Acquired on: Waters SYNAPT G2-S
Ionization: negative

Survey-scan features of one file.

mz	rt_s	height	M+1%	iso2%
146.046	46	1.6e3	-	-
143.035	46	1.6e3	-	-
114.019	46	7.0e2	-	-
191.426	46	6.5e2	-	-
180.033	51	2.3e3	-	-
110.025	51	1.9e3	-	-
289.068	51	1.5e3	-	-
323.019	51	1.4e3	-	-
141.019	51	1.2e3	-	-
206.959	51	1.2e3	-	-
115.004	51	1.1e3	-	-
115.040	51	9.5e2	-	-
288.987	51	8.9e2	-	-
337.076	51	8.1e2	-	-
244.940	55	2.6e3	-	-
352.832	55	2.4e3	-	-
247.839	55	2.1e3	-	-
244.066	55	1.5e3	-	-
153.031	55	1.4e3	-	-
312.930	59	2.7e3	-	-
341.899	59	2.2e3	-	-
420.998	59	1.6e3	-	-
312.965	59	1.2e3	-	-
251.903	59	1.0e3	-	-
397.004	59	8.9e2	-	-
204.088	59	4.6e2	-	-
348.925	63	1.7e3	-	-
353.109	63	1.5e3	-	-
173.093	63	1.4e3	-	-
199.941	63	9.0e2	-	-
286.058	63	7.2e2	-	-
309.112	63	5.0e2	-	-
188.057	66	3.0e3	-	-
160.061	66	2.0e3	-	-
292.958	66	1.5e3	-	-
270.951	66	9.4e2	-	-
294.064	66	4.6e2	-	-
377.107	71	3.0e3	-	-
342.942	71	2.9e3	-	-
187.025	71	1.8e3	-	-
440.012	71	1.7e3	-	-
110.025	71	1.5e3	-	-
326.088	71	1.3e3	-	-
383.044	71	1.2e3	-	-
501.000	71	1.1e3	-	-
364.925	71	9.9e2	-	-
262.986	71	9.1e2	-	-
184.061	71	9.1e2	-	-
250.076	71	7.2e2	-	-
190.966	75	2.9e3	-	-
257.078	75	2.5e3	-	-
157.014	75	2.5e3	-	-
117.019	75	2.4e3	-	-
154.062	75	2.1e3	-	-
194.049	75	1.8e3	-	-
383.058	75	1.4e3	-	-
115.004	75	1.3e3	-	-
127.051	75	1.1e3	-	-
140.046	75	9.8e2	-	-
373.074	75	9.0e2	-	-
245.115	75	8.4e2	-	-
122.036	75	7.4e2	-	-
231.099	75	6.7e2	-	-
346.088	75	6.2e2	-	-
121.030	75	6.1e2	-	-
561.203	75	5.2e2	-	-
114.028	75	5.0e2	-	-
357.043	75	4.9e2	-	-
170.968	75	3.8e2	-	-
103.040	80	2.7e3	-	-
435.022	80	2.3e3	-	-
347.095	80	2.1e3	-	-
164.986	80	1.3e3	-	-
280.974	80	8.3e2	-	-
275.071	80	4.1e2	-	-
310.101	83	2.1e3	-	-
253.083	83	2.1e3	-	-
149.047	83	1.6e3	-	-
152.072	83	1.0e3	-	-
109.030	83	7.1e2	-	-
215.997	88	2.8e3	-	-
444.025	88	2.5e3	-	-
280.028	88	1.1e3	-	-
218.049	88	9.3e2	-	-
339.033	88	8.4e2	-	-
314.052	88	6.8e2	-	-
280.086	88	6.3e2	-	-
595.205	88	5.9e2	-	-
351.056	88	5.2e2	-	-
293.087	91	3.2e3	-	-
142.051	91	2.8e3	-	-
215.055	91	4.5e2	-	-
271.093	95	1.8e3	-	-
213.088	95	1.1e3	-	-
311.038	95	1.0e3	-	-
351.093	95	9.7e2	-	-
174.077	95	9.7e2	-	-
145.931	95	4.2e2	-	-
323.038	100	2.4e3	-	-
219.077	100	2.2e3	-	-
587.145	100	2.2e3	-	-
409.007	100	1.0e3	-	-
289.056	103	2.8e3	-	-
221.002	103	2.6e3	-	-
202.072	103	1.8e3	-	-
262.075	103	1.8e3	-	-
211.072	103	1.6e3	-	-
485.088	103	1.2e3	-	-
154.050	108	2.3e3	-	-
187.061	108	1.8e3	-	-
342.083	108	1.3e3	-	-
421.171	112	2.8e3	-	-
307.048	112	2.4e3	-	-
244.028	112	2.2e3	-	-
431.118	112	2.2e3	-	-
375.093	112	1.9e3	-	-
443.083	112	1.4e3	-	-
419.119	112	1.2e3	-	-
389.108	117	2.9e3	-	-
279.109	117	2.7e3	-	-
231.087	117	1.9e3	-	-
147.032	117	1.9e3	-	-
387.092	117	1.9e3	-	-
435.021	117	1.8e3	-	-
313.054	117	1.3e3	-	-
417.102	120	2.7e3	-	-
164.035	120	2.2e3	-	-
391.124	120	2.0e3	-	-
333.047	120	1.8e3	-	-
259.081	120	1.7e3	-	-
103.004	120	1.7e3	-	-
405.102	120	1.5e3	-	-
433.132	120	1.3e3	-	-
157.014	120	1.2e3	-	-
405.139	124	1.1e3	-	-
345.119	124	1.0e3	-	-
702.135	129	2.8e3	-	-
404.164	129	2.5e3	-	-
443.119	129	2.3e3	-	-
403.122	129	1.8e3	-	-
391.161	129	1.6e3	-	-
209.046	132	1.8e3	-	-
400.127	132	1.1e3	-	-
315.018	137	2.0e3	-	-
429.136	137	1.9e3	-	-
455.119	137	1.1e3	-	-
381.140	137	1.0e3	-	-
257.103	137	8.8e2	-	-
161.024	141	2.0e3	-	-
355.048	141	1.2e3	-	-
159.066	141	1.0e3	-	-
391.065	146	2.8e3	-	-
299.023	146	1.8e3	-	-
307.122	146	1.7e3	-	-
293.124	146	1.6e3	-	-
347.043	146	9.8e2	-	-
419.192	150	2.3e3	-	-
209.082	150	2.1e3	-	-
161.061	150	2.1e3	-	-
285.007	150	2.0e3	-	-
461.202	150	1.0e3	-	-
433.170	150	7.7e2	-	-
441.139	153	2.7e3	-	-
318.102	153	1.7e3	-	-
332.117	153	1.4e3	-	-
335.153	158	3.0e3	-	-
307.140	158	2.1e3	-	-
343.049	158	1.5e3	-	-
411.129	158	1.5e3	-	-
205.050	158	1.4e3	-	-
455.155	158	1.3e3	-	-
467.119	162	3.0e3	-	-
130.087	162	2.8e3	-	-
453.141	162	2.5e3	-	-
245.140	162	2.1e3	-	-
407.170	162	2.0e3	-	-
469.169	162	1.8e3	-	-
416.163	162	1.5e3	-	-
463.217	162	1.2e3	-	-
254.103	162	1.1e3	-	-
203.129	167	2.6e3	-	-
427.160	167	1.3e3	-	-
457.135	167	8.4e2	-	-
409.114	170	3.0e3	-	-
372.070	170	2.9e3	-	-
389.182	170	2.9e3	-	-
225.113	170	2.4e3	-	-
325.093	170	2.2e3	-	-
297.007	170	1.9e3	-	-
330.101	170	1.8e3	-	-
151.077	170	1.7e3	-	-
467.153	170	1.2e3	-	-
428.127	170	1.1e3	-	-
569.130	179	1.6e3	-	-
459.186	179	7.5e2	-	-
303.053	179	6.3e2	-	-
399.128	182	2.7e3	-	-
493.169	182	2.6e3	-	-
179.072	182	2.5e3	-	-
451.217	182	2.5e3	-	-
